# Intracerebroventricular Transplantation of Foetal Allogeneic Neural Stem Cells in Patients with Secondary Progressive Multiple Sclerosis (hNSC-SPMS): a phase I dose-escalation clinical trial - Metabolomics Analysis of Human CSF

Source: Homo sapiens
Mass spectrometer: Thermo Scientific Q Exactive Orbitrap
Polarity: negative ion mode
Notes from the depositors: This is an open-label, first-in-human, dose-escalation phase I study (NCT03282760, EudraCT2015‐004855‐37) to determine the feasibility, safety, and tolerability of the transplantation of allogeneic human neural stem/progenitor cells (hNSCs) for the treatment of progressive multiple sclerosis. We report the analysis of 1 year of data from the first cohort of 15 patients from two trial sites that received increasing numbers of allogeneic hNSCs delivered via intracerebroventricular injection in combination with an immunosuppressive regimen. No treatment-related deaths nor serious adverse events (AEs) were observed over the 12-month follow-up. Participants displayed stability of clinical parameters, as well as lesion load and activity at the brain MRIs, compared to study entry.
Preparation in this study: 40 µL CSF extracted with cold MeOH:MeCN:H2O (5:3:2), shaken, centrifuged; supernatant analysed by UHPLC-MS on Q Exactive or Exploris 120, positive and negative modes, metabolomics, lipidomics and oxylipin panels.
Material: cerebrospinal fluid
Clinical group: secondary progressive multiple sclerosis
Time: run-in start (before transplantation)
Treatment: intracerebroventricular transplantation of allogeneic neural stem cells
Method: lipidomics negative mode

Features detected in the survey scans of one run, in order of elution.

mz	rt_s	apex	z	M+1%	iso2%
205.997	245	7.8e3	-	-	-
289.033	245	7.6e3	-	-	-
336.968	245	7.5e3	-	-	-
473.219	245	7.0e3	-	-	-
135.055	246	8.2e3	-	-	-
128.034	246	7.8e3	-	-	-
197.930	246	1.0e4	-	-	-
193.854	246	6.9e3	-	-	-
259.122	246	9.3e3	-	-	-
245.106	247	9.7e3	-	-	-
365.032	247	1.2e4	-	-	-
152.082	247	8.7e3	-	-	-
162.066	247	7.2e3	-	-	-
222.977	248	9.1e3	-	-	-
141.052	248	8.3e3	-	-	-
227.973	248	8.1e3	-	-	-
147.055	248	7.8e3	-	-	-
198.124	248	7.3e3	-	-	-
194.093	248	7.1e3	-	-	-
171.066	248	6.6e3	-	-	-
381.010	248	6.5e3	-	-	-
187.108	248	1.1e4	-	-	-
990.839	248	8.3e3	-	-	-
204.124	248	8.0e3	-	-	-
1073.846	248	7.6e3	-	-	-
142.086	248	7.1e3	-	-	-
223.376	249	1.2e4	-	-	-
425.277	249	9.4e3	-	-	-
270.147	249	8.1e3	-	-	-
171.014	249	7.9e3	-	-	-
300.045	249	7.7e3	-	-	-
205.098	249	9.0e3	-	-	-
673.099	249	8.1e3	-	-	-
301.024	249	6.7e3	-	-	-
371.157	249	6.5e3	-	-	-
159.077	250	1.9e4	-	-	-
1097.957	250	9.5e3	-	-	-
393.963	250	8.9e3	-	-	-
239.159	250	7.6e3	-	-	-
146.866	250	6.4e3	-	-	-
